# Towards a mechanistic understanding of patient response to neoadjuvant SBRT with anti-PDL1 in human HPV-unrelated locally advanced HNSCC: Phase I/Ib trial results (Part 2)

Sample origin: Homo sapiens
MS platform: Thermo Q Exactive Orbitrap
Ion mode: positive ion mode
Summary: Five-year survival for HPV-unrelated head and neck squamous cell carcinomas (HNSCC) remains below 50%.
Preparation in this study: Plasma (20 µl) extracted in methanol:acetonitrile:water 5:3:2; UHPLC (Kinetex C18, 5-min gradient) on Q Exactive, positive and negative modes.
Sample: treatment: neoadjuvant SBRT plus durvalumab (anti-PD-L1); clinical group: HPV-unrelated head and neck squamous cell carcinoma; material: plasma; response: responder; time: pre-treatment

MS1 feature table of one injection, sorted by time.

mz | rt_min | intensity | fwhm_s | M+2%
144.942 | 2.78 | 1.8e3 | 6 | -
165.983 | 2.78 | 1.8e3 | 15 | -
79.029 | 2.78 | 1.7e3 | 5 | -
279.159 | 2.78 | 1.7e3 | 6 | -
150.103 | 2.78 | 1.6e3 | 3 | -
79.042 | 2.78 | 1.5e3 | 9 | -
454.292 | 2.79 | 4.7e4 | 8 | -
655.468 | 2.79 | 1.6e4 | 2 | -
476.274 | 2.79 | 1.4e4 | 7 | -
526.431 | 2.79 | 1.1e4 | 3 | -
350.326 | 2.79 | 7.6e3 | 3 | -
178.991 | 2.79 | 6.1e3 | 21 | -
443.334 | 2.79 | 6.0e3 | 3 | -
796.525 | 2.79 | 5.8e3 | 5 | -
769.592 | 2.79 | 5.7e3 | 10 | -
355.282 | 2.79 | 4.1e3 | 6 | -
399.308 | 2.79 | 3.9e3 | 4 | -
238.004 | 2.79 | 3.5e3 | 12 | -
173.941 | 2.79 | 3.1e3 | 2 | -
352.321 | 2.79 | 2.4e3 | 3 | -
745.593 | 2.79 | 2.2e3 | 8 | -
333.334 | 2.79 | 2.1e3 | 10 | -
882.493 | 2.79 | 1.9e3 | 3 | -
740.522 | 2.79 | 1.9e3 | 7 | -
753.556 | 2.79 | 1.6e3 | 9 | -
163.098 | 2.79 | 1.6e4 | 4 | -
207.017 | 2.79 | 1.4e4 | 36 | -
337.167 | 2.79 | 7.6e3 | 2 | -
152.082 | 2.79 | 5.5e3 | 5 | -
214.180 | 2.79 | 1.7e3 | 17 | -
754.592 | 2.79 | 1.6e3 | 6 | -
120.025 | 2.80 | 4.2e3 | 19 | -
151.097 | 2.81 | 1.9e3 | 3 | -
531.407 | 2.82 | 4.3e3 | 6 | -
269.226 | 2.83 | 1.3e5 | 3 | -
90.507 | 2.83 | 6.7e3 | 5 | -
480.308 | 2.84 | 7.2e4 | 6 | 5
502.290 | 2.84 | 2.0e4 | 6 | -
700.572 | 2.84 | 7.6e3 | 5 | -
367.991 | 2.84 | 3.6e3 | 7 | -
799.667 | 2.84 | 2.6e3 | 11 | -
553.389 | 2.84 | 2.3e3 | 6 | -
142.967 | 2.84 | 2.3e3 | 22 | -
771.607 | 2.84 | 2.2e3 | 3 | -
727.567 | 2.84 | 2.1e3 | 13 | -
820.582 | 2.84 | 2.0e3 | 6 | -
550.627 | 2.84 | 2.0e3 | 5 | -
354.336 | 2.84 | 1.7e3 | 3 | -
718.593 | 2.84 | 1.6e3 | 5 | -
199.015 | 2.85 | 3.7e3 | 17 | -
133.033 | 2.85 | 2.9e3 | 6 | -
112.519 | 2.85 | 2.8e3 | 6 | -
143.959 | 2.85 | 1.4e3 | 3 | -
209.013 | 2.85 | 6.8e3 | 27 | -
797.588 | 2.85 | 5.4e3 | 3 | -
744.588 | 2.85 | 5.0e3 | 4 | -
524.272 | 2.85 | 3.9e3 | 6 | -
722.554 | 2.85 | 3.9e3 | 5 | -
782.060 | 2.85 | 3.8e3 | 3 | -
839.513 | 2.85 | 3.0e3 | 12 | -
746.569 | 2.85 | 2.8e3 | 23 | -
178.949 | 2.85 | 2.8e3 | 27 | -
326.378 | 2.85 | 2.4e3 | 10 | -
148.112 | 2.85 | 2.4e3 | 4 | -
850.555 | 2.85 | 2.3e3 | 5 | -
882.491 | 2.85 | 1.9e3 | 2 | -
187.071 | 2.85 | 1.8e3 | 10 | -
468.308 | 2.86 | 6.4e4 | 5 | 6
256.263 | 2.86 | 2.2e4 | 2 | -
490.290 | 2.86 | 1.7e4 | 5 | -
208.015 | 2.86 | 6.8e3 | 39 | -
218.978 | 2.86 | 4.6e3 | 13 | -
198.017 | 2.86 | 2.8e3 | 25 | -
798.090 | 2.86 | 2.1e3 | 5 | -
821.586 | 2.86 | 1.7e3 | 3 | -
747.606 | 2.86 | 1.5e3 | 5 | -
114.016 | 2.86 | 1.2e3 | 6 | -
103.955 | 2.87 | 2.0e5 | 7 | -
810.600 | 2.87 | 1.0e5 | 26 | -
772.584 | 2.87 | 9.6e3 | 11 | -
732.608 | 2.87 | 8.3e3 | 16 | -
503.293 | 2.87 | 7.4e3 | 6 | -
112.021 | 2.87 | 5.4e3 | 8 | -
790.621 | 2.87 | 4.2e3 | 9 | -
751.572 | 2.87 | 3.5e3 | 5 | -
767.573 | 2.87 | 2.7e3 | 8 | -
140.011 | 2.87 | 2.7e3 | 18 | -
810.091 | 2.87 | 2.5e3 | 4 | -
228.232 | 2.87 | 2.4e3 | 6 | -
856.582 | 2.87 | 2.3e3 | 6 | -
293.098 | 2.87 | 2.3e3 | 8 | -
825.556 | 2.87 | 2.2e3 | 5 | -
248.170 | 2.87 | 2.1e3 | 3 | -
766.569 | 2.87 | 1.7e3 | 3 | -
794.605 | 2.88 | 8.7e3 | 11 | -
210.127 | 2.88 | 5.2e3 | 45 | -
167.998 | 2.88 | 3.0e3 | 17 | -
152.047 | 2.89 | 4.6e3 | 17 | -
808.075 | 2.89 | 3.2e3 | 8 | -
107.070 | 2.89 | 3.0e3 | 4 | -
799.543 | 2.89 | 2.8e3 | 10 | -
482.360 | 2.89 | 2.7e3 | 4 | -
282.279 | 2.90 | 5.9e4 | 3 | -
544.339 | 2.91 | 1.6e5 | 7 | -
567.324 | 2.91 | 1.3e4 | 7 | -
582.295 | 2.91 | 3.3e3 | 6 | -
144.931 | 2.91 | 1.6e3 | 10 | -
112.519 | 2.92 | 2.5e3 | 4 | -
81.045 | 2.93 | 1.7e5 | 2 | -
140.082 | 2.93 | 1.3e5 | 2 | -
113.071 | 2.93 | 1.1e5 | 2 | -
95.060 | 2.93 | 3.4e4 | 2 | -
179.093 | 2.93 | 3.0e4 | 6 | -
110.071 | 2.93 | 1.2e4 | 3 | -
600.280 | 2.93 | 3.8e3 | 7 | -
132.055 | 2.93 | 2.9e3 | 18 | -
568.326 | 2.93 | 2.0e3 | 5 | -
90.055 | 2.93 | 1.8e3 | 4 | -
820.581 | 2.93 | 1.6e3 | 2 | -
164.998 | 2.93 | 1.1e3 | 3 | -
520.339 | 2.94 | 1.4e5 | 7 | 6
566.321 | 2.94 | 4.6e4 | 7 | -
542.321 | 2.94 | 3.8e4 | 7 | -
624.280 | 2.94 | 5.3e3 | 6 | -
512.335 | 2.94 | 3.0e3 | 7 | -
196.865 | 2.94 | 2.7e3 | 11 | -
880.476 | 2.94 | 1.6e3 | 6 | -
145.033 | 2.95 | 1.3e3 | 3 | -
354.336 | 2.96 | 1.0e4 | 2 | -
840.524 | 2.96 | 8.8e3 | 6 | -
438.297 | 2.96 | 4.4e3 | 5 | -
743.576 | 2.96 | 3.1e3 | 12 | -
804.554 | 2.96 | 2.1e3 | 7 | -
177.952 | 2.96 | 1.7e3 | 6 | -
768.552 | 2.96 | 1.6e3 | 6 | -
136.087 | 2.96 | 2.0e4 | 4 | -
161.082 | 2.96 | 1.4e4 | 6 | -
226.180 | 2.96 | 8.7e3 | 4 | -
137.082 | 2.96 | 7.6e3 | 4 | -
200.093 | 2.96 | 4.1e3 | 4 | -
202.109 | 2.96 | 3.1e3 | 4 | -
120.055 | 2.97 | 8.2e3 | 6 | -
181.930 | 2.97 | 2.8e3 | 9 | -
706.589 | 2.97 | 1.4e3 | 5 | -
274.273 | 2.97 | 1.3e3 | 8 | -
81.045 | 2.98 | 1.2e5 | 3 | -
113.071 | 2.98 | 9.2e4 | 3 | -
84.064 | 2.98 | 8.8e4 | 40 | -
99.055 | 2.98 | 4.6e4 | 3 | -
100.063 | 2.98 | 3.6e4 | 3 | -
95.060 | 2.98 | 3.1e4 | 3 | -
85.040 | 2.98 | 3.0e4 | 3 | -
98.071 | 2.98 | 2.8e4 | 3 | -
71.060 | 2.98 | 1.9e4 | 3 | -
110.071 | 2.98 | 1.3e4 | 3 | -
84.057 | 2.98 | 1.2e4 | 7 | -
72.068 | 2.98 | 1.0e4 | 3 | -
138.906 | 2.98 | 8.0e3 | 16 | -
175.098 | 2.98 | 7.5e3 | 4 | -
135.066 | 2.98 | 6.4e3 | 7 | -
150.066 | 2.98 | 6.3e3 | 4 | -
521.419 | 2.98 | 6.0e3 | 3 | -
76.039 | 2.98 | 6.0e3 | 11 | -
134.071 | 2.98 | 5.5e3 | 4 | -
148.087 | 2.98 | 5.5e3 | 7 | -
87.055 | 2.98 | 4.0e3 | 6 | -
167.093 | 2.98 | 3.3e3 | 4 | -
94.052 | 2.98 | 3.2e3 | 5 | -
147.066 | 2.98 | 3.1e3 | 4 | -
836.668 | 2.98 | 2.7e3 | 14 | -
164.101 | 2.98 | 2.5e3 | 4 | -
368.425 | 2.98 | 2.3e3 | 4 | -
216.986 | 2.98 | 2.0e3 | 8 | -
79.029 | 2.98 | 2.0e3 | 2 | -
736.575 | 2.98 | 2.0e3 | 10 | -
145.030 | 2.98 | 1.8e3 | 4 | -
429.269 | 2.98 | 1.8e3 | 5 | -
747.573 | 2.98 | 1.6e3 | 5 | -
104.107 | 2.99 | 1.0e4 | 3 | -
561.412 | 2.99 | 4.9e3 | 3 | -
112.021 | 2.99 | 4.7e3 | 6 | -
457.349 | 2.99 | 3.2e3 | 4 | -
858.596 | 2.99 | 3.2e3 | 28 | -
252.174 | 2.99 | 2.4e3 | 20 | -
185.007 | 2.99 | 2.2e3 | 21 | -
185.988 | 2.99 | 2.1e3 | 15 | -
172.103 | 2.99 | 1.5e3 | 5 | -
812.610 | 3.00 | 1.9e4 | 19 | -
143.981 | 3.00 | 3.8e3 | 35 | -
782.059 | 3.00 | 2.9e3 | 6 | -
821.588 | 3.00 | 2.9e3 | 10 | -
809.083 | 3.00 | 2.8e3 | 7 | -
112.519 | 3.00 | 2.8e3 | 4 | -
195.123 | 3.00 | 2.7e3 | 12 | -
238.004 | 3.00 | 2.4e3 | 13 | -
574.264 | 3.00 | 2.0e3 | 4 | -
86.060 | 3.00 | 2.0e3 | 4 | -
116.082 | 3.00 | 1.8e3 | 7 | -
233.913 | 3.00 | 1.6e3 | 4 | -
227.154 | 3.00 | 1.4e3 | 3 | -
494.323 | 3.01 | 4.6e4 | 8 | -
516.305 | 3.01 | 1.6e4 | 7 | -
796.581 | 3.01 | 5.3e3 | 11 | -
482.360 | 3.01 | 3.4e3 | 5 | -
497.424 | 3.01 | 2.4e3 | 3 | -
130.522 | 3.01 | 2.2e3 | 12 | -
215.089 | 3.01 | 1.5e3 | 6 | -
100.011 | 3.01 | 1.4e3 | 5 | -
727.564 | 3.02 | 2.1e3 | 5 | -
184.069 | 3.02 | 1.7e3 | 6 | -
285.334 | 3.02 | 1.4e3 | 3 | -
228.196 | 3.03 | 1.4e4 | 7 | -
244.190 | 3.03 | 6.9e3 | 3 | -
206.894 | 3.03 | 2.6e3 | 8 | -
153.044 | 3.03 | 2.4e3 | 4 | -
673.528 | 3.03 | 2.1e3 | 9 | -
226.035 | 3.03 | 1.7e3 | 9 | -
81.045 | 3.03 | 8.7e4 | 2 | -
140.082 | 3.03 | 4.7e4 | 2 | -
99.055 | 3.03 | 3.5e4 | 2 | -
179.093 | 3.03 | 1.8e4 | 2 | -
469.388 | 3.03 | 1.1e4 | 3 | -
152.082 | 3.03 | 7.0e3 | 2 | -
491.370 | 3.03 | 3.9e3 | 3 | -
91.504 | 3.03 | 3.2e3 | 27 | -
513.353 | 3.03 | 1.6e3 | 2 | -
628.499 | 3.04 | 3.6e3 | 2 | -
173.941 | 3.04 | 1.8e3 | 9 | -
145.985 | 3.05 | 2.5e5 | 5 | -
584.472 | 3.05 | 9.0e3 | 2 | -
112.021 | 3.05 | 5.1e3 | 8 | -
497.342 | 3.05 | 1.9e3 | 4 | -
165.925 | 3.05 | 1.1e3 | 3 | -
334.310 | 3.06 | 1.2e4 | 3 | -
540.446 | 3.06 | 1.1e4 | 2 | -
79.990 | 3.06 | 7.1e3 | 3 | -
123.941 | 3.06 | 6.0e3 | 3 | -
198.862 | 3.06 | 3.1e3 | 12 | -
106.951 | 3.06 | 3.1e3 | 4 | -
112.519 | 3.06 | 2.9e3 | 4 | -
496.420 | 3.08 | 9.5e3 | 3 | -
796.076 | 3.08 | 5.3e3 | 6 | -
216.923 | 3.08 | 3.7e3 | 3 | -
143.118 | 3.08 | 3.2e3 | 45 | -
142.991 | 3.08 | 1.8e3 | 5 | -
81.045 | 3.09 | 1.5e5 | 2 | -
113.071 | 3.09 | 1.1e5 | 2 | -
140.082 | 3.09 | 8.6e4 | 2 | -
99.055 | 3.09 | 5.0e4 | 3 | -
95.060 | 3.09 | 3.5e4 | 2 | -
98.071 | 3.09 | 2.5e4 | 3 | -
179.093 | 3.09 | 2.4e4 | 2 | -
71.060 | 3.09 | 2.4e4 | 3 | -
110.071 | 3.09 | 1.3e4 | 2 | -
152.082 | 3.09 | 9.5e3 | 2 | -
120.056 | 3.09 | 9.4e3 | 3 | -
452.394 | 3.09 | 9.0e3 | 3 | -
570.355 | 3.09 | 5.2e3 | 7 | -
155.118 | 3.09 | 3.0e3 | 5 | -
106.001 | 3.09 | 2.4e3 | 14 | -
151.097 | 3.09 | 2.4e3 | 4 | -
592.337 | 3.09 | 2.0e3 | 6 | -
408.368 | 3.09 | 8.7e3 | 2 | -
413.323 | 3.09 | 6.3e3 | 2 | -
868.542 | 3.09 | 2.7e3 | 6 | -
820.581 | 3.09 | 2.6e3 | 17 | -
772.076 | 3.09 | 2.5e3 | 4 | -
135.084 | 3.10 | 3.6e3 | 23 | -
796.524 | 3.10 | 2.7e3 | 4 | -
268.263 | 3.10 | 2.7e3 | 22 | -
816.586 | 3.10 | 2.6e3 | 8 | -
139.050 | 3.10 | 1.8e3 | 6 | -
364.342 | 3.11 | 1.1e4 | 2 | -
369.297 | 3.11 | 9.3e3 | 3 | -
384.347 | 3.11 | 3.3e3 | 4 | -
256.263 | 3.11 | 2.8e3 | 3 | -
140.011 | 3.11 | 1.8e3 | 6 | -
395.220 | 3.12 | 3.8e3 | 2 | -
809.082 | 3.12 | 2.8e3 | 2 | -
482.405 | 3.12 | 2.2e3 | 8 | -
183.020 | 3.12 | 1.9e3 | 12 | -
116.082 | 3.12 | 1.8e3 | 6 | -
239.149 | 3.13 | 1.5e3 | 4 | -
262.180 | 3.14 | 6.4e3 | 21 | -
158.154 | 3.14 | 4.2e3 | 14 | -
468.420 | 3.14 | 2.8e3 | 7 | -
125.084 | 3.14 | 2.8e3 | 8 | -
438.379 | 3.14 | 2.4e3 | 21 | -
491.370 | 3.14 | 1.9e3 | 4 | -
198.017 | 3.14 | 1.6e3 | 3 | -
424.363 | 3.14 | 1.6e3 | 4 | -
135.117 | 3.14 | 1.6e3 | 8 | -
153.044 | 3.14 | 1.6e3 | 3 | -
114.066 | 3.14 | 1.5e3 | 7 | -
123.971 | 3.14 | 1.3e4 | 2 | -
102.066 | 3.14 | 1.2e4 | 42 | -
508.376 | 3.14 | 2.2e3 | 3 | -
293.097 | 3.14 | 2.2e3 | 9 | -
298.347 | 3.14 | 2.1e3 | 6 | -
185.007 | 3.14 | 2.0e3 | 5 | -
112.519 | 3.15 | 2.2e3 | 4 | -
115.123 | 3.15 | 1.3e3 | 7 | -
104.107 | 3.16 | 1.0e4 | 7 | -
90.072 | 3.16 | 3.8e3 | 15 | -
795.068 | 3.16 | 3.6e3 | 7 | -
145.985 | 3.17 | 3.3e5 | 3 | -
81.045 | 3.17 | 8.0e4 | 3 | -
99.055 | 3.17 | 2.3e4 | 2 | -
100.076 | 3.17 | 1.5e4 | 54 | -
114.091 | 3.17 | 1.2e4 | 54 | -
84.044 | 3.17 | 1.2e4 | 41 | -
71.060 | 3.17 | 1.2e4 | 2 | -
98.071 | 3.17 | 1.0e4 | 3 | -
233.110 | 3.17 | 6.2e3 | 20 | -
155.118 | 3.17 | 3.0e3 | 5 | -
782.060 | 3.17 | 2.8e3 | 7 | -
299.110 | 3.17 | 2.4e3 | 7 | -
178.159 | 3.17 | 2.2e3 | 9 | -
213.142 | 3.17 | 1.8e3 | 9 | -
408.368 | 3.17 | 1.7e3 | 7 | -
116.071 | 3.17 | 1.6e3 | 9 | -
79.042 | 3.17 | 1.5e3 | 3 | -
101.071 | 3.18 | 3.1e5 | 60 | -
105.953 | 3.18 | 1.2e5 | 15 | -
338.341 | 3.18 | 3.9e4 | 14 | -
125.090 | 3.18 | 2.0e4 | 49 | -
86.096 | 3.18 | 1.5e4 | 9 | -
142.123 | 3.18 | 3.5e3 | 19 | -
601.486 | 3.18 | 3.2e3 | 7 | -
187.126 | 3.18 | 2.8e3 | 19 | -
103.095 | 3.18 | 2.5e3 | 11 | -
285.334 | 3.18 | 2.5e3 | 3 | -
132.102 | 3.18 | 2.4e3 | 15 | -
215.125 | 3.18 | 2.4e3 | 7 | -
839.513 | 3.18 | 2.4e3 | 4 | -
333.334 | 3.18 | 2.2e3 | 14 | -
261.131 | 3.18 | 2.1e3 | 11 | -
568.338 | 3.18 | 2.0e3 | 4 | -
757.622 | 3.18 | 1.9e3 | 3 | -
848.555 | 3.18 | 1.5e3 | 4 | -
98.096 | 3.18 | 1.3e3 | 5 | -
140.082 | 3.19 | 5.4e4 | 3 | -
179.093 | 3.19 | 2.8e4 | 2 | -
152.082 | 3.19 | 7.0e3 | 4 | -
797.083 | 3.19 | 4.0e3 | 13 | -
282.168 | 3.19 | 3.4e3 | 9 | -
172.152 | 3.19 | 2.9e3 | 7 | -
165.925 | 3.19 | 2.8e3 | 13 | -
182.018 | 3.19 | 2.7e3 | 27 | -
394.352 | 3.19 | 2.1e3 | 19 | -
73.076 | 3.19 | 1.5e3 | 10 | -
121.974 | 3.20 | 4.1e4 | 17 | -
123.971 | 3.20 | 1.4e4 | 14 | -
231.928 | 3.20 | 6.1e3 | 14 | -
808.076 | 3.20 | 3.0e3 | 16 | -
164.998 | 3.20 | 2.5e3 | 4 | -
173.941 | 3.20 | 2.2e3 | 21 | -
93.057 | 3.20 | 1.9e3 | 22 | -
129.102 | 3.20 | 1.5e3 | 7 | -
310.310 | 3.21 | 5.7e3 | 5 | -
172.133 | 3.21 | 3.4e3 | 28 | -
164.143 | 3.21 | 3.0e3 | 14 | -
65.019 | 3.21 | 2.9e3 | 9 | -
231.251 | 3.21 | 2.7e3 | 12 | -
908.508 | 3.21 | 2.6e3 | 5 | -
91.505 | 3.21 | 2.6e3 | 6 | -
221.870 | 3.21 | 2.5e3 | 4 | -
796.525 | 3.21 | 2.4e3 | 4 | -
112.519 | 3.21 | 2.4e3 | 4 | -
821.587 | 3.21 | 2.1e3 | 3 | -
790.620 | 3.21 | 2.4e3 | 5 | -
198.017 | 3.21 | 2.2e3 | 6 | -
184.112 | 3.21 | 2.2e3 | 11 | -
219.873 | 3.21 | 1.9e3 | 8 | -
102.055 | 3.21 | 1.7e3 | 4 | -
890.541 | 3.22 | 5.4e3 | 6 | -
783.068 | 3.22 | 3.2e3 | 9 | -
809.084 | 3.22 | 3.2e3 | 8 | -
212.201 | 3.22 | 2.5e3 | 12 | -
218.920 | 3.22 | 2.4e3 | 6 | -
482.404 | 3.22 | 2.4e3 | 7 | -
131.956 | 3.22 | 2.2e3 | 7 | -
228.232 | 3.22 | 2.2e3 | 6 | -
237.020 | 3.22 | 2.0e3 | 7 | -
104.952 | 3.22 | 1.4e3 | 5 | -
82.945 | 3.23 | 5.0e4 | 19 | -
203.933 | 3.23 | 9.6e3 | 15 | -
148.993 | 3.23 | 6.4e3 | 18 | -
196.865 | 3.23 | 6.3e3 | 13 | -
179.933 | 3.23 | 5.3e3 | 14 | -
181.930 | 3.23 | 4.0e3 | 13 | -
130.095 | 3.23 | 3.4e3 | 22 | -
104.024 | 3.23 | 2.1e3 | 9 | -
113.107 | 3.23 | 1.4e3 | 3 | -
103.075 | 3.23 | 1.2e3 | 5 | -
140.904 | 3.24 | 7.5e3 | 15 | -
135.003 | 3.24 | 2.2e3 | 12 | -
864.525 | 3.24 | 2.0e3 | 4 | -
140.082 | 3.25 | 4.6e4 | 2 | -
832.582 | 3.25 | 2.8e4 | 15 | -
